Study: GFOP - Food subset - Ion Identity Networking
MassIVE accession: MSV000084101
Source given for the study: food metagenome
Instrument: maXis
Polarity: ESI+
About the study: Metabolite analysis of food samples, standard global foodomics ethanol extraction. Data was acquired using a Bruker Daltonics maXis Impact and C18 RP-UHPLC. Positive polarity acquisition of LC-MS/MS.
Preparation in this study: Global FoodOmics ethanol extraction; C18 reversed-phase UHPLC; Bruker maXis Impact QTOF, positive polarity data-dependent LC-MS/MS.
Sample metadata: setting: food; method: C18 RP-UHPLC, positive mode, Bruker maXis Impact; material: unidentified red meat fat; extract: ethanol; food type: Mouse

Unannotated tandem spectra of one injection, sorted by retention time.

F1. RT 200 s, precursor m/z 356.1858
72.081 7 / 225.089 6 / 226.097 9 / 227.101 5 / 242.092 6 / 257.117 15 / 258.124 5 / 265.087 6 / 279.106 6 / 280.109 23 / 281.081 6 / 284.106 7 / 285.111 20 / 296.103 15 / 311.125 11 / 356.184 100

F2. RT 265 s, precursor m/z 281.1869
131.086 6 / 137.116 5 / 145.100 30 / 149.018 7 / 159.118 17 / 186.140 7 / 201.164 100 / 202.167 23 / 218.191 62 / 219.193 7 / 234.185 28 / 235.194 9 / 281.186 18

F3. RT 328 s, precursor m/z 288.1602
112.077 4 / 115.052 13 / 130.997 3 / 132.055 4 / 133.063 3 / 137.059 45 / 138.063 4 / 143.048 22 / 144.052 6 / 151.096 4 / 160.051 12 / 161.060 11 / 171.045 26 / 175.076 14 / 188.047 12 / 203.070 100 / 204.075 12 / 288.159 12

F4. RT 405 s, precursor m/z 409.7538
86.098 5 / 125.000 10 / 163.015 22 / 184.073 6 / 331.210 9 / 341.180 100 / 342.180 24

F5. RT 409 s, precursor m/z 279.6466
104.107 40 / 112.990 23 / 118.922 12 / 124.999 23 / 131.001 29 / 136.933 35 / 139.029 10 / 149.014 16 / 154.941 39 / 162.946 12 / 163.019 11 / 180.955 29 / 184.074 100 / 185.077 13 / 192.955 13 / 198.968 13 / 210.967 13 / 216.978 17

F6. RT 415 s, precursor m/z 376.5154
98.060 8 / 135.044 70 / 136.050 7 / 208.170 5 / 330.207 100 / 331.211 23

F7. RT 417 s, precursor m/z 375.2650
98.059 9 / 135.006 4 / 135.043 100 / 136.046 7 / 149.057 7 / 161.058 5 / 208.171 13 / 330.206 90 / 331.214 21

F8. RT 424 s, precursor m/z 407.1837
86.097 9 / 125.000 7 / 163.016 14 / 181.027 6 / 184.077 5 / 268.103 4 / 341.180 100 / 342.182 21 / 359.192 13 / 360.194 4 / 407.185 91

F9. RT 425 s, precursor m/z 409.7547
86.099 4 / 125.001 8 / 163.015 17 / 181.024 3 / 184.074 5 / 313.204 5 / 331.218 6 / 341.179 100 / 342.181 17 / 343.180 5 / 359.189 10 / 367.194 3 / 407.187 5

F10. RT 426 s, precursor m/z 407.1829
86.098 9 / 163.016 17 / 184.073 5 / 198.967 4 / 223.062 4 / 313.210 6 / 331.216 6 / 341.179 100 / 342.184 20 / 343.199 4 / 359.189 16

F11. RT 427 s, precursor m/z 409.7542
86.097 8 / 124.999 11 / 163.015 19 / 181.031 4 / 184.076 10 / 313.201 3 / 331.216 9 / 337.207 3 / 341.181 100 / 342.181 28 / 343.182 4 / 345.167 3 / 359.190 8 / 360.187 5

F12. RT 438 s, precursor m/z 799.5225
146.981 58 / 184.073 54 / 313.278 7 / 341.181 9 / 409.749 4 / 478.332 26 / 479.329 7 / 524.310 28 / 525.310 7 / 597.490 37 / 598.484 9 / 619.471 100 / 620.476 28 / 621.471 8 / 671.918 5 / 743.461 89 / 744.467 27 / 754.489 5

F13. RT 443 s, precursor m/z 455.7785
124.999 5 / 163.015 8 / 295.198 3 / 313.205 5 / 331.216 6 / 341.180 100 / 342.184 23 / 343.188 5 / 345.171 3 / 359.187 8 / 419.261 7

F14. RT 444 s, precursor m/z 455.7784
86.096 4 / 125.001 8 / 163.020 6 / 313.209 5 / 331.215 5 / 341.097 3 / 341.180 100 / 342.182 21 / 359.188 7 / 360.200 3 / 419.259 11

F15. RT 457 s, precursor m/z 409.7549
86.097 9 / 125.000 10 / 163.016 12 / 166.064 3 / 181.026 2 / 184.074 7 / 198.969 2 / 313.207 5 / 331.215 6 / 341.179 100 / 342.180 16 / 343.180 3 / 359.191 11 / 360.192 2

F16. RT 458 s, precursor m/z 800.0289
86.097 5 / 146.981 57 / 184.073 46 / 313.275 6 / 478.332 18 / 479.328 6 / 487.222 5 / 524.315 20 / 525.316 8 / 597.488 25 / 598.489 8 / 619.469 100 / 620.470 35 / 663.528 5 / 671.407 6 / 743.463 76 / 744.464 24 / 800.030 10

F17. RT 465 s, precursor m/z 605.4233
184.073 8 / 341.180 12 / 342.177 4 / 409.756 6 / 478.329 15 / 479.335 5 / 605.423 100

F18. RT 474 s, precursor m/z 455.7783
86.096 6 / 125.000 7 / 163.016 8 / 181.027 4 / 184.073 5 / 211.061 3 / 223.062 2 / 282.142 3 / 313.201 4 / 331.210 8 / 341.179 100 / 342.183 18 / 343.183 6 / 345.174 7 / 359.189 11 / 360.195 5 / 419.257 9 / 420.253 3

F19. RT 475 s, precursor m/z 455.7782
86.097 5 / 124.998 7 / 163.015 9 / 181.026 4 / 184.074 3 / 313.208 3 / 331.219 4 / 341.110 2 / 341.179 100 / 342.183 26 / 343.192 2 / 345.171 2 / 359.191 10 / 360.199 2 / 419.262 6

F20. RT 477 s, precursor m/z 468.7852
184.075 5 / 341.178 34 / 342.175 7 / 466.535 100

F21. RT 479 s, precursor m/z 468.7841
163.014 9 / 180.992 6 / 181.027 10 / 339.223 8 / 341.180 60 / 342.175 7 / 445.271 6 / 466.459 5 / 466.537 100

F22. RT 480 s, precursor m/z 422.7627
86.096 11 / 125.000 15 / 163.019 9 / 184.074 10 / 241.069 5 / 321.213 7 / 339.220 10 / 340.228 6 / 341.177 100 / 342.186 26 / 345.175 6 / 359.189 12 / 369.208 5

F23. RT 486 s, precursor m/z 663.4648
184.074 10 / 622.027 12 / 663.467 100

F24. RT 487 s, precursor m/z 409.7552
86.096 6 / 125.000 8 / 163.015 13 / 166.065 3 / 180.959 2 / 181.027 4 / 184.074 6 / 198.968 2 / 211.064 2 / 313.204 3 / 331.213 6 / 341.179 100 / 342.184 19 / 345.172 3 / 359.190 8 / 360.194 4

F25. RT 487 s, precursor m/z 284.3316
135.043 10 / 143.052 5 / 171.042 10 / 173.059 5 / 201.056 22 / 284.331 100

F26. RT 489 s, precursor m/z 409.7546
86.096 9 / 124.998 7 / 163.016 10 / 181.027 2 / 184.074 6 / 211.065 3 / 229.076 2 / 241.076 3 / 295.193 2 / 313.206 7 / 331.218 4 / 332.220 3 / 341.180 100 / 342.182 22 / 343.185 4 / 345.174 4 / 359.190 17

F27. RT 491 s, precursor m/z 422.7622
86.095 5 / 124.997 5 / 133.088 3 / 163.017 9 / 164.018 2 / 181.026 3 / 184.075 5 / 239.148 2 / 321.209 5 / 325.205 2 / 339.222 11 / 340.228 2 / 341.178 100 / 342.182 25 / 343.180 2 / 345.173 3 / 357.228 4 / 359.189 10

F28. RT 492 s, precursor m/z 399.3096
175.015 22 / 231.078 12 / 232.083 2 / 287.137 2 / 337.208 4 / 399.309 100

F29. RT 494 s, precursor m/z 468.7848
163.016 5 / 181.028 4 / 184.076 4 / 321.197 4 / 339.219 8 / 341.179 73 / 342.183 23 / 357.230 6 / 359.186 8 / 445.269 8 / 466.415 4 / 466.534 100

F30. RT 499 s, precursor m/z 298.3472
85.101 5 / 256.264 41 / 257.267 15 / 298.346 100

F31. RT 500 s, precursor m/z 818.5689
146.982 3 / 184.074 100 / 185.077 7 / 196.073 26 / 645.484 3 / 769.478 3 / 818.570 10

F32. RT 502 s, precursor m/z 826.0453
86.097 7 / 146.981 58 / 184.073 27 / 339.290 7 / 467.252 3 / 487.219 5 / 504.345 5 / 524.315 7 / 525.317 3 / 623.503 21 / 624.506 9 / 645.485 100 / 646.489 37 / 647.495 7 / 769.477 85 / 770.481 28 / 771.484 7 / 826.048 3

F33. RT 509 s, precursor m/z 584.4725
89.060 56 / 133.085 100 / 134.086 14 / 177.112 38 / 221.141 16 / 327.203 10 / 341.178 24 / 371.228 71 / 372.231 19 / 504.353 10 / 558.024 30

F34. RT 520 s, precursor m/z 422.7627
86.096 7 / 125.000 14 / 163.015 16 / 181.025 3 / 184.072 6 / 227.057 2 / 267.090 3 / 313.204 5 / 331.220 7 / 341.179 8 / 367.123 3 / 367.195 100 / 368.199 32 / 369.194 4 / 371.191 2 / 385.209 4 / 419.257 9 / 420.260 4

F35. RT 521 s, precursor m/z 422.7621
86.096 6 / 98.982 3 / 125.000 10 / 162.946 2 / 163.015 18 / 166.064 3 / 181.028 3 / 184.074 8 / 313.205 5 / 331.218 5 / 341.178 8 / 367.195 100 / 368.199 25 / 369.201 7 / 371.194 5 / 385.202 5 / 419.257 9 / 420.251 4

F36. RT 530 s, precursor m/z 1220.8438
86.096 3 / 146.981 5 / 184.073 100 / 185.076 6 / 623.502 3 / 645.485 15 / 646.494 4 / 769.475 22 / 770.481 11 / 771.484 3 / 802.534 3 / 806.569 44 / 807.574 22 / 808.570 7 / 828.552 70 / 829.556 36 / 830.557 8 / 831.562 4

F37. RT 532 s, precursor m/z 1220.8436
146.982 6 / 184.073 100 / 185.077 6 / 623.502 3 / 645.486 14 / 646.483 4 / 769.478 23 / 770.480 11 / 771.480 2 / 802.541 3 / 806.570 48 / 807.574 19 / 808.577 7 / 828.552 74 / 829.555 38 / 830.558 8 / 831.557 2

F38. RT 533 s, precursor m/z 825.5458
86.097 6 / 146.982 47 / 164.992 2 / 184.073 32 / 441.239 3 / 478.331 4 / 513.238 4 / 550.331 4 / 623.503 23 / 624.510 6 / 645.486 100 / 646.489 33 / 647.494 6 / 769.479 87 / 770.481 27 / 771.486 4 / 822.599 3 / 823.604 3

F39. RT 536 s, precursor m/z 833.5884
146.982 12 / 184.073 100 / 185.076 7 / 478.330 4 / 550.329 5 / 624.507 5 / 625.511 4 / 645.483 4 / 646.489 14 / 647.494 16 / 649.516 8 / 650.521 4 / 770.480 9 / 771.484 15 / 829.554 7 / 830.556 20 / 831.556 5 / 833.584 5

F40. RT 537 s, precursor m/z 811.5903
125.000 3 / 184.073 100 / 185.076 22 / 186.078 8 / 807.572 4 / 808.575 12 / 809.579 3

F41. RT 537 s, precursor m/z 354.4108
184.071 16 / 208.209 5 / 354.411 100

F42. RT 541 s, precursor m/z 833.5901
146.982 6 / 184.073 100 / 185.076 6 / 478.330 2 / 550.329 3 / 624.507 3 / 625.508 2 / 646.489 8 / 647.493 9 / 649.519 4 / 770.480 5 / 771.486 9 / 772.487 2 / 829.556 4 / 830.558 12 / 831.558 3 / 833.585 5

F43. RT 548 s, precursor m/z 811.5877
125.000 2 / 184.073 100 / 185.077 21 / 186.078 8 / 807.573 4 / 808.576 11 / 809.580 3

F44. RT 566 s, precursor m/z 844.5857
98.096 4 / 146.982 7 / 184.073 64 / 185.076 3 / 196.073 100 / 197.077 7 / 478.332 3 / 504.341 4 / 550.328 6 / 661.515 4 / 671.500 6 / 672.506 3 / 785.513 5 / 795.491 5 / 796.499 3 / 832.586 5 / 833.589 3 / 844.585 21

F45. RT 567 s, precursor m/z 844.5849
98.097 5 / 146.982 3 / 184.074 57 / 185.078 2 / 196.074 100 / 197.076 6 / 478.329 2 / 504.350 2 / 550.326 5 / 661.519 3 / 671.501 4 / 785.510 4 / 795.496 5 / 796.495 2 / 832.582 4 / 833.600 3 / 842.563 2 / 844.586 17

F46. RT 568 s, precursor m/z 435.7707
124.998 36 / 163.014 18 / 184.076 17 / 367.195 100 / 368.199 21

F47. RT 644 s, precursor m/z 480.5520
478.532 9 / 480.551 100

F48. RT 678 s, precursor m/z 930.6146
99.081 4 / 184.076 4 / 200.124 4 / 229.142 3 / 283.018 16 / 284.017 4 / 305.988 10 / 417.241 3 / 533.322 3 / 577.525 4 / 603.538 3 / 649.413 5 / 651.529 6 / 673.518 5 / 765.494 6 / 928.138 5 / 930.616 100

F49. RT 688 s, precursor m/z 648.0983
252.267 13 / 264.268 100 / 265.272 14 / 282.280 22 / 283.281 3 / 337.103 2 / 447.291 2 / 467.320 2 / 614.618 3 / 632.630 6 / 633.630 3 / 648.103 31

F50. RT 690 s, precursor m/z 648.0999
252.268 8 / 264.269 100 / 265.273 15 / 282.278 21 / 283.281 2 / 337.108 2 / 409.270 2 / 632.627 4 / 633.641 4 / 648.104 32

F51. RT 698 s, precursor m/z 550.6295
548.579 4 / 550.629 100

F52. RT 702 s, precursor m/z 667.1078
452.290 6 / 533.334 6 / 651.431 12 / 667.103 100

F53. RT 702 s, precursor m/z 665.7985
622.028 71 / 651.434 100 / 652.099 76 / 663.464 73

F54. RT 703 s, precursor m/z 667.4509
233.175 4 / 533.332 4 / 651.432 7 / 667.450 100

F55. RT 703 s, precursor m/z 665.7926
475.286 68 / 651.774 100

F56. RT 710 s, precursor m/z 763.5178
98.070 3 / 101.071 100 / 102.074 11 / 184.074 98 / 185.078 5 / 186.076 3 / 551.330 3 / 625.524 2 / 724.486 2 / 760.584 7 / 761.587 4

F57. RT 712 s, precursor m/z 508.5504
256.270 2 / 284.296 5 / 506.567 5 / 508.549 100

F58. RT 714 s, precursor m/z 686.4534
394.242 5 / 452.300 5 / 505.334 5 / 649.378 4 / 649.414 5 / 670.786 5 / 671.456 6 / 686.451 100

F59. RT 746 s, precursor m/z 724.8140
475.285 11 / 591.365 9 / 685.432 8 / 709.476 14 / 709.804 11 / 724.810 100

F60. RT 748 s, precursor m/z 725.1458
452.281 5 / 685.447 7 / 709.474 5 / 725.145 100

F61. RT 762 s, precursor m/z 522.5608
270.277 5 / 381.323 5 / 519.571 8 / 520.582 21 / 522.564 100

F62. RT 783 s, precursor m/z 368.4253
324.326 27 / 325.338 4 / 368.426 100
